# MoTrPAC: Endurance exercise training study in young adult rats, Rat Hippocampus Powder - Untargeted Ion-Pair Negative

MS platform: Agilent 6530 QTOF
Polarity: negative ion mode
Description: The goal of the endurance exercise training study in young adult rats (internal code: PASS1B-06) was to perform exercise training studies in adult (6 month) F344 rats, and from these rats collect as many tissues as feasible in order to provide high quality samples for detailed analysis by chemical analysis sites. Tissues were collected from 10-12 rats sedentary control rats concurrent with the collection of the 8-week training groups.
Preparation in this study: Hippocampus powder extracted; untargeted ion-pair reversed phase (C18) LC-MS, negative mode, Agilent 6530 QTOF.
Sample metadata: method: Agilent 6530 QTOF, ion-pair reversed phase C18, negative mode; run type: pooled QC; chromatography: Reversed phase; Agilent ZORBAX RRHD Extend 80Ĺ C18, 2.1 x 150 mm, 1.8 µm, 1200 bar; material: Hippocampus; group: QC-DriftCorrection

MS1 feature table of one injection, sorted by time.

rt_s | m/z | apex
454 | 320.093 | 1.5e3
454 | 342.075 | 1.2e3
454 | 518.981 | 1.0e3
455 | 497.005 | 2.2e3
455 | 415.000 | 1.5e3
456 | 229.012 | 4.2e3
456 | 654.989 | 1.2e3
456 | 733.006 | 1.2e3
457 | 572.985 | 1.8e3
458 | 221.030 | 2.5e3
458 | 473.030 | 2.4e3
458 | 490.988 | 2.2e3
458 | 374.992 | 2.2e3
458 | 511.019 | 1.9e3
458 | 587.003 | 1.7e3
458 | 498.986 | 1.7e3
458 | 579.004 | 1.3e3
458 | 408.984 | 1.3e3
458 | 503.038 | 1.2e3
458 | 495.012 | 1.1e3
458 | 390.143 | 1.0e3
459 | 463.012 | 2.1e3
459 | 489.039 | 1.9e3
459 | 456.995 | 1.9e3
459 | 131.945 | 1.5e3
459 | 527.009 | 1.3e3
459 | 141.016 | 1.2e3
459 | 469.029 | 1.1e3
459 | 467.037 | 1.0e3
460 | 59.014 | 2.3e3
460 | 381.009 | 2.1e3
460 | 520.992 | 1.7e3
460 | 132.924 | 1.6e3
460 | 604.970 | 1.2e3
460 | 622.987 | 1.2e3
460 | 292.989 | 1.1e3
460 | 174.002 | 1.1e3
461 | 422.998 | 2.9e3
461 | 217.003 | 1.8e3
461 | 119.947 | 1.7e3
461 | 340.993 | 1.6e3
461 | 372.169 | 1.4e3
461 | 516.955 | 1.1e3
461 | 512.978 | 1.0e3
462 | 630.098 | 1.9e3
462 | 652.081 | 1.6e3
462 | 682.090 | 1.5e3
462 | 296.184 | 1.5e3
462 | 622.118 | 1.4e3
462 | 982.015 | 1.3e3
462 | 522.964 | 1.3e3
462 | 545.012 | 1.2e3
462 | 511.227 | 1.1e3
462 | 482.992 | 1.1e3
462 | 546.988 | 1.1e3
463 | 130.944 | 4.9e3
463 | 608.116 | 4.5e3
463 | 476.068 | 3.7e3
463 | 682.136 | 3.0e3
463 | 498.054 | 3.0e3
463 | 779.185 | 2.5e3
463 | 726.101 | 2.4e3
463 | 214.181 | 2.3e3
463 | 564.086 | 2.2e3
463 | 757.201 | 1.9e3
463 | 303.032 | 1.7e3
463 | 234.976 | 1.5e3
463 | 801.165 | 1.5e3
463 | 558.068 | 1.3e3
463 | 580.053 | 1.2e3
463 | 520.042 | 1.2e3
463 | 479.038 | 1.2e3
463 | 472.146 | 1.1e3
463 | 817.131 | 1.1e3
463 | 306.074 | 1.0e3
464 | 325.015 | 4.8e3
464 | 478.025 | 2.8e3
464 | 463.076 | 2.3e3
464 | 283.264 | 2.0e3
464 | 607.023 | 1.7e3
464 | 651.037 | 1.4e3
464 | 555.029 | 1.3e3
464 | 685.154 | 1.3e3
464 | 580.986 | 1.2e3
464 | 571.019 | 1.2e3
464 | 454.176 | 1.1e3
464 | 460.977 | 1.0e3
465 | 660.109 | 3.2e3
465 | 504.999 | 2.7e3
465 | 520.997 | 2.0e3
465 | 602.997 | 1.7e3
465 | 585.041 | 1.7e3
465 | 609.014 | 1.5e3
465 | 378.186 | 1.4e3
465 | 398.981 | 1.2e3
465 | 556.966 | 1.1e3
466 | 438.994 | 2.0e3
466 | 358.946 | 1.3e3
466 | 498.979 | 1.3e3
466 | 578.190 | 1.1e3
467 | 363.007 | 2.8e3
467 | 445.012 | 2.8e3
467 | 563.009 | 1.4e3
467 | 341.025 | 1.1e3
467 | 356.992 | 1.1e3
468 | 527.012 | 2.1e3
469 | 519.052 | 5.1e3
469 | 259.022 | 4.1e3
469 | 541.034 | 2.6e3
469 | 548.095 | 1.9e3
469 | 711.031 | 1.8e3
470 | 451.002 | 4.1e3
470 | 168.991 | 2.1e3
470 | 733.014 | 1.7e3
470 | 344.001 | 1.4e3
471 | 96.970 | 1.3e3
472 | 429.021 | 4.2e3
473 | 775.037 | 2.8e3
473 | 78.960 | 1.6e3
473 | 865.068 | 1.4e3
473 | 338.989 | 1.4e3
473 | 82.955 | 1.2e3
474 | 268.916 | 2.9e3
474 | 797.021 | 2.6e3
474 | 553.047 | 2.3e3
474 | 706.991 | 2.1e3
474 | 536.990 | 1.6e3
474 | 967.021 | 1.3e3
474 | 690.020 | 1.2e3
474 | 702.136 | 1.1e3
474 | 945.044 | 1.1e3
475 | 861.026 | 4.7e3
475 | 929.076 | 4.6e3
475 | 605.041 | 4.5e3
475 | 422.955 | 4.3e3
475 | 449.058 | 3.6e3
475 | 511.037 | 3.4e3
475 | 1163.080 | 3.1e3
475 | 951.058 | 3.0e3
475 | 405.032 | 2.9e3
475 | 685.013 | 2.8e3
475 | 503.000 | 2.3e3
475 | 442.985 | 2.0e3
475 | 599.987 | 1.9e3
475 | 1121.053 | 1.5e3
475 | 855.009 | 1.5e3
475 | 471.040 | 1.4e3
475 | 1099.075 | 1.3e3
475 | 876.995 | 1.2e3
475 | 530.979 | 1.2e3
475 | 1091.043 | 1.0e3
476 | 1185.062 | 3.3e3
476 | 1009.048 | 2.9e3
476 | 691.028 | 2.9e3
476 | 1031.028 | 2.6e3
476 | 767.022 | 2.3e3
476 | 1113.038 | 1.9e3
476 | 429.988 | 1.9e3
476 | 946.010 | 1.7e3
476 | 745.031 | 1.5e3
476 | 1053.006 | 1.3e3
476 | 769.993 | 1.3e3
476 | 441.947 | 1.1e3
476 | 486.965 | 1.1e3
476 | 630.115 | 1.0e3
477 | 754.024 | 3.7e3
477 | 427.013 | 2.8e3
477 | 983.994 | 2.4e3
477 | 492.983 | 2.2e3
477 | 509.016 | 1.9e3
477 | 789.005 | 1.4e3
477 | 560.199 | 1.0e3
478 | 524.982 | 1.5e3
478 | 527.963 | 1.4e3
480 | 1010.055 | 1.1e3
481 | 492.992 | 4.4e3
481 | 1071.052 | 2.6e3
481 | 754.008 | 2.5e3
481 | 1078.023 | 2.3e3
481 | 1057.044 | 2.0e3
481 | 1019.050 | 1.7e3
481 | 553.008 | 1.1e3
482 | 348.062 | 3.6e3
482 | 717.018 | 3.5e3
482 | 532.011 | 3.4e3
482 | 1049.070 | 3.2e3
482 | 980.953 | 2.0e3
482 | 1087.022 | 1.7e3
482 | 446.935 | 1.6e3
482 | 410.007 | 1.3e3
482 | 462.960 | 1.3e3
482 | 923.993 | 1.1e3
482 | 481.974 | 1.1e3
483 | 816.999 | 4.4e3
483 | 517.001 | 4.4e3
483 | 607.027 | 4.2e3
483 | 1043.060 | 3.1e3
483 | 431.988 | 2.8e3
483 | 444.982 | 2.4e3
483 | 1084.071 | 2.3e3
483 | 1065.043 | 2.2e3
483 | 1080.584 | 2.2e3
483 | 61.985 | 2.1e3
483 | 1073.583 | 2.1e3
483 | 917.008 | 1.9e3
483 | 1124.010 | 1.6e3
483 | 1077.075 | 1.4e3
483 | 782.065 | 1.3e3
483 | 825.992 | 1.2e3
483 | 434.040 | 1.2e3
483 | 1154.032 | 1.2e3
483 | 917.561 | 1.1e3
483 | 1178.014 | 1.1e3
484 | 910.057 | 3.0e3
484 | 899.067 | 2.8e3
484 | 1092.076 | 2.2e3
484 | 1099.077 | 1.3e3
484 | 845.010 | 1.3e3
484 | 468.980 | 1.3e3
484 | 1140.025 | 1.2e3
486 | 1124.095 | 1.3e3
487 | 763.064 | 2.8e3
487 | 432.018 | 2.8e3
487 | 323.029 | 2.6e3
487 | 363.054 | 2.4e3
487 | 833.063 | 2.3e3
487 | 482.005 | 1.1e3
488 | 848.042 | 1.8e3
488 | 911.032 | 1.2e3
491 | 699.074 | 1.7e3
492 | 1037.935 | 2.6e3
492 | 955.972 | 2.2e3
492 | 1062.018 | 2.1e3
492 | 721.055 | 1.7e3
493 | 996.005 | 1.1e3
498 | 505.000 | 1.4e3
500 | 463.011 | 1.3e3
501 | 513.256 | 1.7e3
501 | 134.046 | 1.1e3
502 | 658.260 | 1.8e3
502 | 958.322 | 1.5e3
502 | 643.248 | 1.3e3
503 | 434.072 | 2.2e3
503 | 422.998 | 1.3e3
504 | 381.009 | 1.3e3
506 | 255.234 | 1.4e3
506 | 387.025 | 1.1e3
507 | 473.260 | 2.0e3
507 | 130.944 | 1.9e3
508 | 59.015 | 1.6e3
510 | 1169.121 | 4.2e3
511 | 504.045 | 4.4e3
511 | 1096.103 | 4.2e3
511 | 432.036 | 3.9e3
511 | 1070.152 | 3.7e3
511 | 670.092 | 3.3e3
511 | 738.085 | 2.1e3
511 | 575.142 | 1.6e3
511 | 814.073 | 1.5e3
511 | 586.048 | 1.3e3
511 | 65.071 | 1.3e3
511 | 815.021 | 1.2e3
511 | 1092.632 | 1.2e3
511 | 583.224 | 1.1e3
511 | 1017.155 | 1.1e3
511 | 1087.145 | 1.0e3
512 | 791.088 | 5.1e3
512 | 1059.160 | 3.5e3
512 | 63.454 | 2.6e3
512 | 885.624 | 2.4e3
512 | 61.697 | 2.2e3
512 | 62.333 | 2.1e3
512 | 96.970 | 2.1e3
512 | 410.054 | 2.0e3
512 | 61.777 | 2.0e3
512 | 61.011 | 1.9e3
512 | 102.174 | 1.8e3
512 | 79.385 | 1.6e3
512 | 361.074 | 1.5e3
512 | 809.058 | 1.4e3
512 | 900.624 | 1.2e3
512 | 61.656 | 1.1e3
512 | 1099.104 | 1.1e3
512 | 473.934 | 1.0e3
513 | 587.148 | 5.1e3
513 | 59.909 | 3.7e3
513 | 79.328 | 3.3e3
513 | 59.880 | 3.1e3
513 | 61.062 | 3.1e3
513 | 59.803 | 2.8e3
513 | 60.010 | 2.7e3
513 | 80.565 | 2.6e3
513 | 61.617 | 2.6e3
513 | 707.137 | 2.6e3
513 | 124.244 | 2.5e3
513 | 60.116 | 2.5e3
513 | 59.853 | 2.3e3
513 | 81.871 | 2.0e3
513 | 100.874 | 1.9e3
513 | 89.650 | 1.8e3
513 | 100.678 | 1.7e3
513 | 102.238 | 1.6e3
513 | 61.856 | 1.5e3
513 | 100.742 | 1.5e3
513 | 102.104 | 1.4e3
513 | 319.038 | 1.4e3
513 | 666.102 | 1.4e3
513 | 211.002 | 1.3e3
513 | 60.827 | 1.2e3
513 | 80.742 | 1.1e3
514 | 60.038 | 2.7e3
514 | 79.268 | 2.6e3
514 | 61.168 | 2.5e3
514 | 79.209 | 2.4e3
514 | 78.960 | 2.1e3
514 | 89.745 | 1.9e3
514 | 61.539 | 1.9e3
514 | 749.040 | 1.8e3
514 | 80.686 | 1.5e3
514 | 60.905 | 1.4e3
514 | 81.812 | 1.4e3
514 | 91.699 | 1.3e3
514 | 443.987 | 1.3e3
514 | 60.746 | 1.2e3
514 | 1013.162 | 1.2e3
514 | 62.972 | 1.0e3
515 | 888.633 | 4.8e3
515 | 1065.171 | 3.9e3
515 | 1059.661 | 3.2e3
515 | 461.997 | 2.3e3
515 | 80.506 | 2.1e3
515 | 1063.664 | 2.1e3
515 | 953.146 | 2.0e3
515 | 1060.162 | 1.9e3
515 | 466.014 | 1.9e3
515 | 518.069 | 1.8e3
515 | 63.293 | 1.6e3
515 | 91.887 | 1.3e3
515 | 218.103 | 1.3e3
515 | 472.084 | 1.1e3
515 | 65.233 | 1.1e3
516 | 1160.140 | 4.1e3
516 | 1081.142 | 3.9e3
516 | 1074.158 | 3.7e3
516 | 1070.653 | 3.6e3
516 | 1182.122 | 3.4e3
516 | 899.624 | 3.2e3
516 | 1084.649 | 2.7e3
516 | 896.618 | 2.6e3
516 | 576.075 | 2.4e3
516 | 907.609 | 2.2e3
516 | 1097.104 | 2.0e3
516 | 1071.156 | 1.9e3
516 | 753.058 | 1.5e3
516 | 1168.062 | 1.2e3
517 | 794.060 | 3.1e3
517 | 1080.138 | 2.5e3
517 | 507.019 | 2.2e3
517 | 1092.129 | 2.1e3
517 | 463.993 | 1.5e3
517 | 942.114 | 1.4e3
517 | 718.108 | 1.3e3
517 | 798.104 | 1.1e3
517 | 433.037 | 1.1e3
517 | 505.048 | 1.1e3
518 | 368.038 | 3.6e3
518 | 1163.104 | 3.2e3
518 | 1106.128 | 2.6e3
518 | 816.049 | 2.5e3
518 | 819.085 | 2.4e3
518 | 835.059 | 2.4e3
518 | 529.004 | 1.9e3
518 | 1118.086 | 1.7e3
518 | 822.060 | 1.6e3
518 | 1120.081 | 1.3e3
518 | 464.973 | 1.2e3
518 | 1198.092 | 1.1e3
519 | 1169.123 | 5.1e3
519 | 450.041 | 5.0e3
519 | 532.044 | 3.9e3
519 | 526.029 | 3.7e3
519 | 1011.311 | 2.2e3
519 | 1185.095 | 2.1e3
519 | 535.018 | 2.1e3
519 | 453.015 | 2.1e3
519 | 1122.103 | 1.6e3
519 | 1191.098 | 1.3e3
519 | 771.020 | 1.3e3
519 | 550.991 | 1.3e3
519 | 920.036 | 1.2e3
519 | 548.013 | 1.1e3
519 | 611.004 | 1.1e3
520 | 516.011 | 3.4e3
520 | 885.056 | 3.2e3
520 | 915.109 | 1.6e3
520 | 879.038 | 1.4e3
520 | 937.091 | 1.3e3
520 | 975.128 | 1.3e3
520 | 255.233 | 1.1e3
521 | 608.031 | 1.6e3
